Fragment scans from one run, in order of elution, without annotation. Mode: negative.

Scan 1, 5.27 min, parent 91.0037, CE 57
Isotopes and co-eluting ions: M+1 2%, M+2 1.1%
[67.0811, 860]
[78.7914, 1000]

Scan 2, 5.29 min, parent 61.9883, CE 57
[61.9883, 1000]

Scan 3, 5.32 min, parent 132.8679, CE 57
[73.9539, 9]
[132.8679, 1000]

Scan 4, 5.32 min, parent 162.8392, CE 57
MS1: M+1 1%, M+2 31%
[55.9953, 10]
[61.9884, 64]
[66.0096, 14]
[68.0501, 10]
[113.9352, 12]
[162.8393, 1000]

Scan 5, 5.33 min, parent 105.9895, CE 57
[59.9964, 1000]
[105.9898, 99]

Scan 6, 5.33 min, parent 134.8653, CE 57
[69.9410, 6]
[131.1330, 6]
[134.8654, 1000]

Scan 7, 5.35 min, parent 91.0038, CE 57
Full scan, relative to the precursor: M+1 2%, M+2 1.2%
[51.5638, 847]
[70.6367, 1000]
[77.1832, 972]
[83.9504, 908]
[88.2119, 939]

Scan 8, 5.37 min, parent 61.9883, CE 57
[61.9883, 1000]

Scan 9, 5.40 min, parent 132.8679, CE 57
[71.8967, 7]
[132.8679, 1000]

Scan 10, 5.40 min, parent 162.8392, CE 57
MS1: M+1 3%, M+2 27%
[61.9883, 61]
[162.8392, 1000]

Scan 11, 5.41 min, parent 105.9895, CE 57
[59.9964, 1000]
[105.9896, 100]

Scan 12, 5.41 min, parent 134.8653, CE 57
[65.0650, 7]
[85.1017, 7]
[107.0366, 9]
[134.8654, 1000]

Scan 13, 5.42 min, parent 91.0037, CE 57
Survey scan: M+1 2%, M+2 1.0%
[50.2355, 921]
[79.3293, 1000]

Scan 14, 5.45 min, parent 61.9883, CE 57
[61.9883, 1000]

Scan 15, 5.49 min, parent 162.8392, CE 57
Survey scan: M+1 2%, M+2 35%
[61.9883, 54]
[66.0098, 9]
[66.8849, 8]
[162.8392, 1000]

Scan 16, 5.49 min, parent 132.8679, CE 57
[90.9196, 9]
[132.8679, 1000]

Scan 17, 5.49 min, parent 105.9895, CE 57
[59.9964, 1000]
[105.9894, 115]

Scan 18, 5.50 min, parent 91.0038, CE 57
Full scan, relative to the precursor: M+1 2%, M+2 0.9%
[59.2730, 1000]
[75.7942, 811]
[81.0992, 889]
[82.7435, 762]

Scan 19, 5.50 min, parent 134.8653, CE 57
[55.0106, 6]
[83.9873, 7]
[134.8654, 1000]

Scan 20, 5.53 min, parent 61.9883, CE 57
[61.9883, 1000]

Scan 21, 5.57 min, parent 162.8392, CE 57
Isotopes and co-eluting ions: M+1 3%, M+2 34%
[50.9405, 7]
[61.9884, 50]
[79.0626, 7]
[162.8392, 1000]

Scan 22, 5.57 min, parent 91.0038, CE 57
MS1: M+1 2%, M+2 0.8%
[83.3962, 1000]
[86.5205, 789]

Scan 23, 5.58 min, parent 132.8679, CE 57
[99.9093, 9]
[132.8679, 1000]

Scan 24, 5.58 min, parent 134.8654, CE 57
[59.0883, 6]
[101.0127, 7]
[134.8654, 1000]

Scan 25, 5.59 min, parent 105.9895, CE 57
[59.9964, 1000]
[71.3692, 24]
[82.9459, 23]
[87.7624, 24]
[105.9896, 123]

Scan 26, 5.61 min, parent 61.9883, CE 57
[61.9883, 1000]

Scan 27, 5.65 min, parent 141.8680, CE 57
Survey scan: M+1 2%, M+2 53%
[93.4409, 113]
[111.3821, 127]
[141.8682, 1000]

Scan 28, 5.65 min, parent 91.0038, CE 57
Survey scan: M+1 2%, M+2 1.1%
[50.8140, 814]
[52.2908, 921]
[67.5398, 961]
[85.4479, 1000]

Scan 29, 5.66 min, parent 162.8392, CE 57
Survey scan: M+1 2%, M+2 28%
[61.9883, 55]
[66.0098, 12]
[83.9933, 8]
[102.8829, 8]
[162.8392, 1000]

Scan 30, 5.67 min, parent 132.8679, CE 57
[64.0194, 6]
[132.8679, 1000]

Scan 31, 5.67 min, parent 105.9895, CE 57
[59.9964, 1000]
[94.0014, 22]
[105.9895, 110]

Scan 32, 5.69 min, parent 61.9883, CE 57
[61.9883, 1000]

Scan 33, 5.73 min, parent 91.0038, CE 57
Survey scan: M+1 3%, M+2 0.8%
[56.7237, 706]
[66.1253, 1000]
[67.0663, 733]
[76.9354, 845]

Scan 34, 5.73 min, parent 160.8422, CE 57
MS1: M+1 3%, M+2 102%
[106.0879, 7]
[160.8422, 1000]

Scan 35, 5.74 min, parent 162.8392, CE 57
[61.9882, 36]
[162.8392, 1000]

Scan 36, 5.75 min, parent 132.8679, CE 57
[87.9154, 8]
[132.8680, 1000]

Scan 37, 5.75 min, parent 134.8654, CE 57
[134.0477, 10]
[134.8339, 16]
[134.8655, 1000]
[134.8899, 15]

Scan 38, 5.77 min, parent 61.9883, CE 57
[61.9883, 1000]

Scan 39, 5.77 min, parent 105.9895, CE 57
[59.9964, 1000]
[73.4377, 22]
[74.6211, 20]
[74.6274, 21]
[76.2056, 24]
[94.9711, 24]
[105.9896, 121]

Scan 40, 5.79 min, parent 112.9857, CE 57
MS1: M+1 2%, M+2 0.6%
[68.9958, 1000]
[112.9858, 54]

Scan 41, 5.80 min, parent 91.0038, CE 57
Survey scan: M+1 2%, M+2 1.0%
[57.6842, 757]
[69.4686, 1000]
[71.2447, 838]

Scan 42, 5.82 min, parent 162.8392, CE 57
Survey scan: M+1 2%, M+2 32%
[61.9882, 33]
[162.8392, 1000]

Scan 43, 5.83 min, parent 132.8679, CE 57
[111.0322, 8]
[132.8679, 1000]

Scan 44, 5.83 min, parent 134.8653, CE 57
[97.1146, 7]
[134.8654, 1000]

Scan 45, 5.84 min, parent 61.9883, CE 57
[61.9883, 1000]

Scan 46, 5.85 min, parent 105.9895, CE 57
[59.9964, 1000]
[61.9883, 21]
[105.9893, 109]

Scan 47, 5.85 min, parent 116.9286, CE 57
[73.0295, 1000]
[84.0348, 26]
[99.0087, 109]
[99.9259, 611]
[116.9286, 831]

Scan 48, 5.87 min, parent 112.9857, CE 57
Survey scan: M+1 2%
[68.9958, 1000]
[112.9856, 43]

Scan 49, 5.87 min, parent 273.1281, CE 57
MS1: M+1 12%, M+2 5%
[153.8365, 88]
[177.9028, 184]
[228.8912, 107]
[273.1286, 1000]

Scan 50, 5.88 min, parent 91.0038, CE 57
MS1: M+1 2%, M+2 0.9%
[50.0906, 897]
[55.9177, 908]
[76.3241, 914]
[76.5566, 1000]

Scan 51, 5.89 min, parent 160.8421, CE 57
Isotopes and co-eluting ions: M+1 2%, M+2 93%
[85.9081, 6]
[115.9201, 8]
[160.8422, 1000]

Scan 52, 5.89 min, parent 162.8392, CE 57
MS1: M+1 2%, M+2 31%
[61.0356, 6]
[61.9883, 28]
[82.8819, 6]
[90.8934, 7]
[91.9285, 6]
[130.0173, 6]
[162.8392, 1000]

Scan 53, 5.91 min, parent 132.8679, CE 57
[71.0139, 6]
[84.0860, 6]
[84.9736, 6]
[132.8679, 1000]

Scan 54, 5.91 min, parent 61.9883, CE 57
[61.9883, 1000]

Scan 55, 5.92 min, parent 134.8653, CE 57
[51.9313, 7]
[134.8654, 1000]

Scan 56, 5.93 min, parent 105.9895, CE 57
[56.1005, 24]
[59.9964, 1000]
[82.6052, 25]
[83.9933, 25]
[87.2560, 26]
[105.9893, 120]

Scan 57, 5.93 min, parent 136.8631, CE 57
[83.9873, 18]
[92.9200, 93]
[93.0349, 18]
[93.0455, 36]
[136.8628, 1000]

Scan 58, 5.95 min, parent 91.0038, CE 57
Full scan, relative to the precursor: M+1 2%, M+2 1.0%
[50.2263, 879]
[52.5884, 874]
[53.1446, 1000]
[61.8715, 915]
[70.7013, 914]
[80.5152, 995]

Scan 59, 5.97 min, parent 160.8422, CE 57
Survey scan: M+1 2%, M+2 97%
[61.9881, 6]
[160.8422, 1000]

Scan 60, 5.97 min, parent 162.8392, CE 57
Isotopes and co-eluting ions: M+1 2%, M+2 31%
[61.9883, 26]
[86.0898, 5]
[109.9529, 6]
[162.8393, 1000]

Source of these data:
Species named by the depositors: Eggerthella lenta
MS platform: Thermo Q Exactive HF hybrid Orbitrap
Sample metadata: time: 44; material: Bacterial culture supernatant; chromatography: HILIC; ACQUITY UPLC BEH Amide (150 x 2.1mm,1.7um); strain: c; sample: R_c_TP3i_3; time point: TP3
Project: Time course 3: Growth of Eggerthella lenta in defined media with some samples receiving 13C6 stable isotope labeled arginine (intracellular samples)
